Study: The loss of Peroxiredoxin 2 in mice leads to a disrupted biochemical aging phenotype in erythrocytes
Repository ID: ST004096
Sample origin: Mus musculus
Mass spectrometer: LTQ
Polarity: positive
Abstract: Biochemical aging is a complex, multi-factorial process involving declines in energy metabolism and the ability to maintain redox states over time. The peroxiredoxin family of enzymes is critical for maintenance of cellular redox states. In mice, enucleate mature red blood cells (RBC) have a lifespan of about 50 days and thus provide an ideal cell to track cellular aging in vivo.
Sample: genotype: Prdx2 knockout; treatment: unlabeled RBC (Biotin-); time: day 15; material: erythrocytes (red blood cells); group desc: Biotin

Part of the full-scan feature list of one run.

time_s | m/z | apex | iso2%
162 | 363.2 | 2.2e4 | 14
162 | 258.1 | 1.7e4 | -
162 | 341.2 | 1.0e4 | -
162 | 105.1 | 2.2e4 | -
162 | 372.2 | 2.0e4 | -
162 | 401.3 | 1.0e4 | -
163 | 124.1 | 6.9e4 | -
163 | 410.9 | 3.2e4 | -
163 | 279.1 | 2.8e4 | -
163 | 301.1 | 7.8e3 | -
163 | 209.1 | 3.0e4 | -
163 | 417.3 | 2.5e4 | -
163 | 210.0 | 2.5e4 | -
163 | 219.1 | 1.4e4 | -
163 | 278.3 | 1.0e4 | -
163 | 299.1 | 8.6e3 | -
163 | 156.2 | 1.9e4 | -
164 | 653.9 | 1.7e4 | -
164 | 381.9 | 1.5e4 | -
164 | 511.8 | 1.4e4 | -
164 | 259.2 | 1.4e4 | -
164 | 349.9 | 1.2e4 | -
164 | 284.1 | 1.2e4 | -
164 | 296.1 | 1.1e4 | -
164 | 343.5 | 1.1e4 | -
164 | 502.0 | 7.7e3 | -
164 | 330.9 | 3.2e4 | -
164 | 333.9 | 2.9e4 | -
164 | 259.9 | 2.6e4 | -
164 | 127.2 | 2.4e4 | -
164 | 653.1 | 2.3e4 | -
164 | 231.5 | 1.9e4 | -
164 | 483.8 | 1.8e4 | -
164 | 367.7 | 1.7e4 | -
164 | 339.1 | 1.7e4 | -
164 | 500.1 | 1.5e4 | -
164 | 315.9 | 1.5e4 | -
164 | 285.2 | 1.4e4 | -
164 | 522.9 | 1.3e4 | -
164 | 469.1 | 1.3e4 | -
164 | 584.1 | 1.2e4 | -
164 | 665.5 | 1.2e4 | -
164 | 514.9 | 1.1e4 | -
164 | 126.2 | 1.1e4 | -
164 | 405.9 | 1.1e4 | -
164 | 306.1 | 1.0e4 | -
164 | 361.9 | 9.9e3 | -
164 | 120.2 | 7.9e3 | -
165 | 222.0 | 5.3e4 | -
165 | 232.0 | 2.8e4 | -
165 | 384.0 | 2.3e4 | -
165 | 663.9 | 1.5e4 | -
165 | 477.7 | 1.4e4 | -
165 | 661.8 | 9.5e3 | -
165 | 346.5 | 9.2e3 | -
165 | 639.7 | 8.7e3 | -
165 | 486.1 | 7.5e3 | -
165 | 510.6 | 7.4e3 | -
165 | 239.1 | 3.3e4 | -
165 | 312.9 | 2.5e4 | -
165 | 849.5 | 1.7e4 | -
165 | 347.9 | 1.5e4 | -
165 | 261.9 | 1.4e4 | -
165 | 500.8 | 1.2e4 | -
165 | 352.7 | 1.2e4 | -
165 | 508.7 | 1.1e4 | -
165 | 385.8 | 9.8e3 | -
165 | 369.8 | 9.3e3 | -
165 | 656.0 | 9.0e3 | -
165 | 439.1 | 7.4e3 | -
165 | 224.1 | 3.1e4 | -
165 | 310.1 | 1.1e4 | -
165 | 341.1 | 9.3e3 | -
165 | 388.1 | 9.1e3 | -
165 | 487.1 | 8.9e3 | -
165 | 322.2 | 7.5e3 | -
166 | 304.1 | 1.1e4 | -
166 | 238.1 | 8.9e3 | -
166 | 308.1 | 7.5e3 | -
166 | 194.2 | 2.6e4 | -
166 | 409.1 | 1.2e4 | -
167 | 328.2 | 1.1e4 | -
167 | 309.1 | 9.9e3 | -
167 | 430.2 | 5.7e4 | 11
167 | 184.1 | 3.2e4 | -
167 | 223.1 | 2.8e4 | -
168 | 148.2 | 2.0e4 | -
168 | 252.1 | 4.5e4 | -
168 | 459.0 | 8.4e3 | -
169 | 257.1 | 3.6e4 | -
169 | 121.2 | 2.6e4 | -
169 | 270.0 | 2.0e4 | -
169 | 318.2 | 1.2e4 | -
169 | 811.2 | 1.1e4 | -
169 | 340.2 | 2.1e4 | -
169 | 560.2 | 1.5e4 | -
169 | 341.2 | 8.9e3 | -
170 | 500.1 | 1.8e4 | 27
170 | 339.2 | 1.1e4 | -
170 | 408.4 | 7.8e3 | -
